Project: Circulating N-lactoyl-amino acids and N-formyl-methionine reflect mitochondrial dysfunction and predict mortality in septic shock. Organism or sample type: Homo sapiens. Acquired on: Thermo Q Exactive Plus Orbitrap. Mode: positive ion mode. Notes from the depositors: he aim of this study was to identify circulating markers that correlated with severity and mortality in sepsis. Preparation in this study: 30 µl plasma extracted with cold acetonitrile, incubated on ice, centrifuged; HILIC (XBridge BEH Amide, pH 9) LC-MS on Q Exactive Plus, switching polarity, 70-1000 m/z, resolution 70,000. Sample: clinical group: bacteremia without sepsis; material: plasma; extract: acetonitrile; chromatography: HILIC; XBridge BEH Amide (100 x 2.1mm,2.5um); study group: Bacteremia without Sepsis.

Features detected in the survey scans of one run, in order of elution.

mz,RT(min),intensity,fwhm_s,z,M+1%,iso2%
175.071,5.16,3.3e5,5,-,-,-
120.081,5.16,3.2e5,14,-,-,-
203.114,5.16,3.0e5,8,-,-,-
109.029,5.16,2.9e5,8,-,-,-
239.106,5.16,2.7e5,8,-,-,-
144.982,5.16,2.7e5,14,-,-,-
366.170,5.16,2.4e5,6,-,-,-
205.097,5.16,2.3e5,12,-,-,-
334.093,5.16,2.2e5,5,-,-,-
403.142,5.16,2.2e5,16,-,-,-
158.045,5.16,2.2e5,5,-,-,-
360.150,5.16,2.1e5,5,-,-,-
339.038,5.16,1.9e5,10,-,-,-
392.166,5.16,1.7e5,8,-,-,-
116.756,5.16,1.7e5,6,-,-,-
139.988,5.16,1.7e5,10,-,-,-
185.103,5.16,1.6e5,9,-,-,-
160.060,5.16,1.4e5,10,-,-,-
150.086,5.16,1.3e5,7,-,-,-
163.035,5.16,1.3e5,8,-,-,-
178.071,5.16,1.3e5,10,-,-,-
519.101,5.16,1.1e5,9,-,-,-
337.142,5.16,1.1e5,15,-,-,-
408.179,5.16,9.0e4,12,-,-,-
104.060,5.16,7.8e4,8,-,-,-
119.086,5.16,7.5e4,14,-,-,-
115.087,5.16,6.3e4,15,-,-,-
162.076,5.18,1.1e6,10,-,-,-
89.042,5.18,8.9e5,8,-,-,-
365.105,5.18,5.4e5,6,-,-,-
371.125,5.18,3.9e5,6,-,-,-
269.074,5.18,3.7e5,6,-,-,-
275.021,5.18,2.9e5,5,-,-,-
169.080,5.18,2.7e5,7,-,-,-
133.059,5.18,2.3e5,9,-,-,-
84.044,5.18,2.1e5,23,-,-,-
133.032,5.18,1.9e5,9,-,-,-
463.157,5.18,1.8e5,5,-,-,-
119.049,5.18,1.6e5,10,-,-,-
469.973,5.18,1.6e5,5,-,-,-
370.064,5.18,1.6e5,6,-,-,-
409.112,5.18,1.4e5,12,-,-,-
99.044,5.18,1.3e5,9,-,-,-
180.539,5.18,1.1e5,7,-,-,-
217.118,5.18,1.1e5,14,-,-,-
115.049,5.18,9.5e4,6,-,-,-
109.060,5.18,7.5e4,8,-,-,-
100.039,5.18,6.4e4,15,-,-,-
555.053,5.20,6.6e5,7,1,30,-
80.050,5.20,5.5e5,14,-,-,-
254.088,5.20,4.5e5,7,-,-,-
174.113,5.20,4.3e5,6,-,-,-
281.164,5.20,2.2e5,5,-,-,-
112.018,5.20,1.9e5,8,-,-,-
188.092,5.20,1.5e5,10,-,-,-
76.039,5.20,9.0e4,6,-,-,-
758.569,5.20,6.0e4,12,-,-,-
246.084,5.20,5.1e4,9,-,-,-
132.066,5.22,1.1e6,6,1,9,-
104.107,5.22,1.1e6,12,-,-,-
74.060,5.22,1.0e6,6,-,-,-
277.089,5.22,6.4e5,6,-,-,-
203.045,5.22,6.4e5,8,-,-,-
498.086,5.22,5.1e5,9,1,22,-
88.039,5.22,4.9e5,6,-,-,-
164.092,5.22,3.8e5,8,-,-,-
80.948,5.22,3.2e5,9,-,-,-
285.116,5.22,2.9e5,5,-,-,-
104.074,5.22,2.5e5,5,-,-,-
283.140,5.22,2.2e5,5,-,-,-
276.070,5.22,1.9e5,5,-,-,-
203.102,5.22,1.8e5,10,-,-,-
203.037,5.22,1.3e5,8,-,-,-
112.050,5.22,8.7e4,12,-,-,-
98.071,5.22,7.8e4,16,-,-,-
90.091,5.22,7.0e4,18,-,-,-
157.080,5.22,5.5e4,8,-,-,-
89.071,5.22,5.0e4,14,-,-,-
218.139,5.22,4.7e4,8,-,-,-
206.067,5.22,4.0e4,12,-,-,-
263.074,5.24,1.1e6,7,1,9,-
132.077,5.24,6.4e5,3,-,-,-
372.136,5.24,5.8e5,5,-,-,-
146.092,5.24,5.8e5,6,-,-,-
321.082,5.24,1.5e5,5,-,-,-
208.089,5.24,1.1e5,8,-,-,-
187.108,5.24,9.0e4,10,-,-,-
231.093,5.24,8.4e4,5,-,-,-
82.065,5.24,7.0e4,7,-,-,-
289.071,5.24,6.9e4,12,-,-,-
350.154,5.26,8.7e5,7,1,12,-
163.116,5.26,5.6e5,6,-,-,-
413.141,5.26,4.5e5,5,-,-,-
212.999,5.26,3.3e5,7,-,-,-
81.045,5.26,2.8e5,8,-,-,-
202.069,5.26,2.8e5,9,-,-,-
190.107,5.26,2.6e5,8,-,-,-
240.061,5.26,2.3e5,5,-,-,-
191.103,5.26,2.1e5,7,-,-,-
381.028,5.26,1.8e5,6,-,-,-
161.038,5.26,1.5e5,5,-,-,-
340.112,5.26,1.3e5,10,-,-,-
202.082,5.26,1.2e5,6,-,-,-
110.060,5.26,1.0e5,12,-,-,-
208.118,5.26,9.0e4,7,-,-,-
189.123,5.26,7.1e4,5,-,-,-
116.067,5.28,9.4e5,8,-,-,-
245.083,5.28,8.4e5,6,-,-,-
285.156,5.28,5.4e5,5,-,-,-
334.139,5.28,5.4e5,5,-,-,-
205.118,5.28,5.3e5,7,-,-,-
229.088,5.28,4.9e5,5,-,-,-
418.157,5.28,4.8e5,7,-,-,-
262.129,5.28,3.6e5,5,-,-,-
318.095,5.28,1.9e5,5,-,-,-
110.071,5.28,1.8e5,15,-,-,-
265.104,5.28,1.7e5,6,-,-,-
147.113,5.28,1.6e5,9,-,-,-
249.085,5.28,1.4e5,5,-,-,-
182.092,5.28,1.1e5,16,-,-,-
324.149,5.28,9.9e4,5,-,-,-
101.071,5.28,9.4e4,12,-,-,-
192.102,5.28,7.2e4,8,-,-,-
97.040,5.28,6.7e4,19,-,-,-
72.044,5.28,5.4e4,9,-,-,-
145.061,5.28,4.9e4,9,-,-,-
245.161,5.30,7.2e5,6,-,-,-
191.018,5.30,6.2e5,6,-,-,-
267.109,5.30,6.0e5,4,-,-,-
215.139,5.30,5.2e5,13,1,12,-
88.076,5.30,4.3e5,14,-,-,-
147.076,5.30,4.2e5,17,-,-,-
267.120,5.30,3.1e5,7,-,-,-
102.055,5.30,3.1e5,7,-,-,-
245.150,5.30,2.6e5,20,-,-,-
307.026,5.30,2.4e5,9,-,-,-
265.031,5.30,2.0e5,5,-,-,-
125.071,5.30,1.7e5,20,-,-,-
228.098,5.30,1.1e5,5,-,-,-
313.046,5.30,1.0e5,9,-,-,-
227.139,5.30,1.0e5,7,-,-,-
227.102,5.30,9.6e4,13,-,-,-
200.014,5.30,8.4e4,5,-,-,-
213.123,5.30,7.9e4,7,-,-,-
243.134,5.30,7.3e4,9,-,-,-
349.073,5.30,6.0e4,5,-,-,-
402.054,5.30,5.3e4,7,-,-,-
314.147,5.30,4.5e4,13,-,-,-
124.039,5.30,4.5e4,9,-,-,-
161.100,5.30,3.9e4,7,-,-,-
417.198,5.32,9.1e5,6,1,22,-
75.055,5.32,2.3e5,13,-,-,-
346.222,5.32,2.2e5,5,-,-,-
363.072,5.32,2.1e5,4,-,-,-
173.056,5.32,1.3e5,5,-,-,-
187.144,5.32,9.9e4,9,-,-,-
76.076,5.32,6.5e4,8,-,-,-
226.155,5.32,5.6e4,7,-,-,-
176.128,5.32,5.6e4,7,-,-,-
242.158,5.32,4.2e4,7,-,-,-
117.066,5.34,1.0e6,5,-,-,-
161.092,5.34,6.6e5,5,-,-,-
194.118,5.34,5.3e5,34,1,20,-
93.065,5.34,4.1e5,5,-,-,-
368.048,5.34,3.8e5,5,-,-,-
85.040,5.34,2.3e5,24,-,-,-
176.092,5.34,1.6e5,7,-,-,-
190.119,5.34,1.3e5,5,-,-,-
175.144,5.34,1.3e5,7,-,-,-
170.092,5.34,1.1e5,16,-,-,-
184.058,5.34,9.5e4,7,-,-,-
73.076,5.34,5.6e4,9,-,-,-
88.022,5.34,5.1e4,7,-,-,-
142.123,5.34,5.0e4,12,-,-,-
97.076,5.34,4.6e4,8,-,-,-
195.088,5.34,4.3e4,9,-,-,-
559.044,5.36,1.1e6,5,-,-,-
125.004,5.36,1.1e6,5,-,-,-
166.086,5.36,9.9e5,6,1,7,-
167.027,5.36,8.1e5,5,-,-,-
230.186,5.36,6.6e5,9,1,11,-
126.012,5.36,5.7e5,5,-,-,-
159.076,5.36,3.2e5,5,-,-,-
131.082,5.36,2.4e5,6,-,-,-
160.108,5.36,1.6e5,5,-,-,-
184.090,5.36,1.4e5,7,-,-,-
200.128,5.36,1.1e5,5,-,-,-
104.992,5.36,9.3e4,11,-,-,-
87.046,5.36,7.5e4,9,-,-,-
205.086,5.36,5.5e4,12,-,-,-
279.159,5.36,4.3e4,11,-,-,-
630.965,5.38,9.8e5,4,-,-,-
375.098,5.38,3.3e5,6,-,-,-
632.962,5.38,2.8e5,5,-,-,-
446.136,5.38,1.8e5,6,-,-,-
218.043,5.38,1.8e5,6,-,-,-
158.021,5.40,2.6e5,5,-,-,-
282.903,5.40,1.8e5,7,-,-,-
84.911,5.42,4.1e5,4,-,-,-
120.966,5.42,4.0e5,8,-,-,-
191.982,5.42,3.6e5,7,-,-,-
244.947,5.42,2.8e5,11,-,-,-
200.068,5.42,2.3e5,6,-,-,-
198.053,5.42,2.2e5,5,-,-,-
162.899,5.42,2.1e5,7,-,-,-
476.744,5.42,1.3e5,7,-,-,-
193.998,5.42,1.0e5,5,-,-,-
281.090,5.42,7.7e4,7,-,-,-
182.058,5.44,6.9e5,8,-,-,-
166.951,5.44,6.6e5,7,-,-,-
263.002,5.44,5.1e5,6,-,-,-
274.910,5.44,5.0e5,8,-,-,-
356.855,5.44,3.3e5,8,-,-,-
220.942,5.44,3.1e5,9,-,-,-
179.982,5.44,2.7e5,5,-,-,-
768.714,5.44,2.7e5,9,-,-,-
169.961,5.44,2.6e5,7,-,-,-
430.794,5.44,2.4e5,15,-,-,-
86.909,5.44,1.9e5,16,-,-,-
232.074,5.44,1.6e5,6,-,-,-
196.961,5.44,1.5e5,6,-,-,-
634.761,5.44,1.4e5,5,-,-,-
158.040,5.44,1.3e5,13,-,-,-
476.763,5.44,1.2e5,5,-,-,-
151.950,5.44,1.1e5,5,-,-,-
168.949,5.44,1.1e5,8,-,-,-
314.845,5.44,9.9e4,15,-,-,-
318.879,5.46,8.2e5,10,-,-,-
630.781,5.46,6.6e5,8,-,-,-
176.867,5.46,5.4e5,16,-,-,-
668.736,5.46,4.9e5,7,-,-,-
512.874,5.46,4.8e5,7,-,-,-
136.887,5.46,4.7e5,6,-,-,-
428.795,5.46,4.4e5,9,-,-,-
570.761,5.46,4.0e5,14,-,-,-
804.671,5.46,3.8e5,7,-,-,-
766.713,5.46,3.7e5,7,-,-,-
632.783,5.46,3.3e5,6,-,-,-
526.772,5.46,2.4e5,14,-,-,-
510.741,5.46,1.9e5,14,-,-,-
670.715,5.46,1.7e5,5,-,-,-
454.832,5.46,1.4e5,13,-,-,-
235.038,5.46,1.4e5,12,-,-,-
650.785,5.46,1.3e5,6,-,-,-
222.899,5.46,1.2e5,6,-,-,-
315.879,5.46,1.1e5,8,-,-,-
532.845,5.48,1.1e6,7,1,12,10
822.779,5.48,1.1e6,6,1,15,65
434.867,5.48,9.6e5,8,1,12,-
862.714,5.48,9.6e5,6,1,33,82
630.822,5.48,8.9e5,6,1,19,-
584.815,5.48,8.5e5,7,-,-,-
472.785,5.48,8.2e5,15,-,-,-
414.897,5.48,8.0e5,8,-,-,-
388.860,5.48,6.1e5,8,-,-,-
960.691,5.48,5.7e5,6,-,-,-
962.686,5.48,5.4e5,6,-,-,-
220.901,5.48,5.3e5,12,-,-,-
716.747,5.48,4.8e5,5,-,-,-
294.879,5.48,4.4e5,13,-,-,-
728.801,5.48,4.2e5,7,-,-,-
920.755,5.48,4.2e5,7,-,-,-
376.806,5.48,4.2e5,15,-,-,-
532.806,5.48,4.1e5,9,-,-,-
474.784,5.48,3.9e5,15,-,-,-
432.851,5.48,3.9e5,12,-,-,-
586.813,5.48,3.7e5,6,-,-,-
608.717,5.48,3.6e5,7,-,-,-
320.877,5.48,3.6e5,7,-,-,-
610.850,5.48,3.5e5,7,-,-,-
736.714,5.48,3.5e5,5,-,-,-
474.803,5.48,3.4e5,7,-,-,-
214.084,5.48,3.3e5,6,-,-,-
638.737,5.48,3.3e5,5,-,-,-
706.695,5.48,3.2e5,8,-,-,-
708.693,5.48,3.1e5,6,-,-,-
632.759,5.48,3.1e5,6,-,-,-
687.725,5.48,3.0e5,5,-,-,-
826.775,5.48,2.9e5,6,-,-,-
610.716,5.48,2.9e5,12,-,-,-
109.917,5.48,2.9e5,14,-,-,-
922.754,5.48,2.7e5,6,-,-,-
416.895,5.48,2.7e5,8,-,-,-
617.771,5.48,2.6e5,5,-,-,-
588.750,5.48,2.6e5,5,-,-,-
735.716,5.48,2.6e5,5,-,-,-
618.770,5.48,2.6e5,6,-,-,-
534.805,5.48,2.5e5,13,-,-,-
637.739,5.48,2.5e5,8,-,-,-
670.758,5.48,2.3e5,7,-,-,-
390.858,5.48,2.3e5,12,-,-,-
904.645,5.48,2.2e5,8,-,-,-
572.760,5.48,2.2e5,7,-,-,-
619.767,5.48,2.2e5,5,-,-,-
236.903,5.48,2.1e5,10,-,-,-
688.716,5.48,2.1e5,8,-,-,-
308.850,5.48,2.0e5,7,-,-,-
902.649,5.48,2.0e5,7,-,-,-
572.780,5.48,1.9e5,7,-,-,-
434.849,5.48,1.9e5,7,-,-,-
624.749,5.48,1.8e5,13,-,-,-
806.651,5.48,1.7e5,10,-,-,-
83.222,5.48,1.6e5,10,-,-,-
136.071,5.48,1.5e5,13,-,-,-
124.923,5.48,1.3e5,14,-,-,-
552.809,5.48,1.2e5,12,-,-,-
748.762,5.48,9.4e4,5,-,-,-
512.740,5.48,8.3e4,5,-,-,-
122.925,5.50,9.6e5,13,-,-,-
138.919,5.50,9.1e5,17,-,-,-
77.927,5.50,6.6e5,12,-,-,-
112.896,5.50,6.4e5,13,-,-,-
376.825,5.50,4.3e5,12,-,-,-
121.923,5.50,4.2e5,14,-,-,-
265.035,5.50,3.6e5,6,-,-,-
670.736,5.50,3.3e5,8,-,-,-
589.748,5.50,2.8e5,9,-,-,-
866.691,5.50,2.2e5,7,-,-,-
632.802,5.50,1.9e5,8,-,-,-
434.830,5.50,1.6e5,13,-,-,-
534.824,5.50,1.6e5,9,-,-,-
697.785,5.50,1.4e5,6,-,-,-
490.834,5.50,1.4e5,6,-,-,-
182.888,5.50,1.4e5,13,-,-,-
121.916,5.50,1.3e5,10,-,-,-
132.066,5.51,1.1e6,6,-,-,-
657.852,5.51,6.8e5,6,-,-,-
461.895,5.51,6.7e5,5,-,-,-
756.838,5.51,6.2e5,5,-,-,-
207.978,5.51,6.0e5,5,-,-,-
406.864,5.51,4.9e5,5,-,-,-
84.911,5.51,4.6e5,13,-,-,-
518.874,5.51,3.7e5,5,-,-,-
854.814,5.51,2.5e5,6,-,-,-
695.785,5.51,2.5e5,7,-,-,-
894.750,5.51,2.4e5,5,-,-,-
564.862,5.51,2.1e5,5,-,-,-
662.817,5.51,1.9e5,7,-,-,-
755.827,5.51,1.8e5,5,-,-,-
616.851,5.51,1.7e5,5,-,-,-
597.808,5.51,1.5e5,6,-,-,-
634.782,5.51,1.4e5,5,-,-,-
332.927,5.51,1.2e5,9,-,-,-
334.815,5.51,8.1e4,13,-,-,-
338.869,5.51,7.3e4,12,-,-,-
690.898,5.53,1.2e6,5,-,-,-
319.910,5.53,1.0e6,5,-,-,-
592.921,5.53,9.7e5,5,-,-,-
589.911,5.53,9.5e5,5,-,-,-
494.944,5.53,7.8e5,5,-,-,-
395.955,5.53,7.3e5,5,-,-,-
292.970,5.53,7.2e5,3,-,-,-
221.933,5.53,6.7e5,5,-,-,-
306.889,5.53,6.7e5,5,-,-,-
297.978,5.53,6.4e5,5,-,-,-
366.911,5.53,6.1e5,5,-,-,-
401.856,5.53,6.1e5,5,-,-,-
324.918,5.53,5.7e5,5,-,-,-
502.842,5.53,5.6e5,6,-,-,-
698.797,5.53,5.1e5,5,-,-,-
796.773,5.53,4.9e5,5,-,-,-
692.899,5.53,4.5e5,5,-,-,-
591.909,5.53,4.3e5,5,-,-,-
562.863,5.53,4.0e5,5,-,-,-
321.908,5.53,3.5e5,5,-,-,-
368.927,5.53,3.4e5,5,-,-,-
303.879,5.53,3.3e5,7,-,-,-
464.887,5.53,3.2e5,5,-,-,-
564.881,5.53,3.1e5,5,-,-,-
499.833,5.53,3.0e5,5,-,-,-
420.897,5.53,3.0e5,5,-,-,-
493.932,5.53,2.9e5,5,-,-,-
600.820,5.53,2.9e5,5,-,-,-
226.941,5.53,2.8e5,6,-,-,-
660.838,5.53,2.8e5,6,-,-,-
504.841,5.53,2.7e5,5,-,-,-
363.901,5.53,2.7e5,6,-,-,-
172.973,5.53,2.6e5,5,-,-,-
98.926,5.53,2.4e5,16,-,-,-
793.763,5.53,2.3e5,5,-,-,-
662.860,5.53,2.2e5,5,-,-,-
406.845,5.53,2.1e5,5,-,-,-
348.957,5.53,2.1e5,5,-,-,-
403.853,5.53,2.0e5,5,-,-,-
270.950,5.53,2.0e5,5,-,-,-
602.819,5.53,1.8e5,3,-,-,-
362.855,5.53,1.7e5,5,-,-,-
501.830,5.53,1.7e5,5,-,-,-
559.853,5.53,1.5e5,5,-,-,-
461.877,5.53,1.4e5,5,-,-,-
504.822,5.53,1.3e5,6,-,-,-
96.934,5.53,9.6e4,15,-,-,-
234.894,5.53,8.0e4,8,-,-,-
114.893,5.55,2.0e5,15,-,-,-
351.099,5.55,9.3e4,17,-,-,-
136.965,5.55,9.3e4,10,-,-,-
152.022,5.57,9.7e5,5,-,-,-
308.984,5.57,9.6e5,5,-,-,-
213.005,5.57,7.9e5,5,-,-,-
343.981,5.57,6.7e5,6,-,-,-
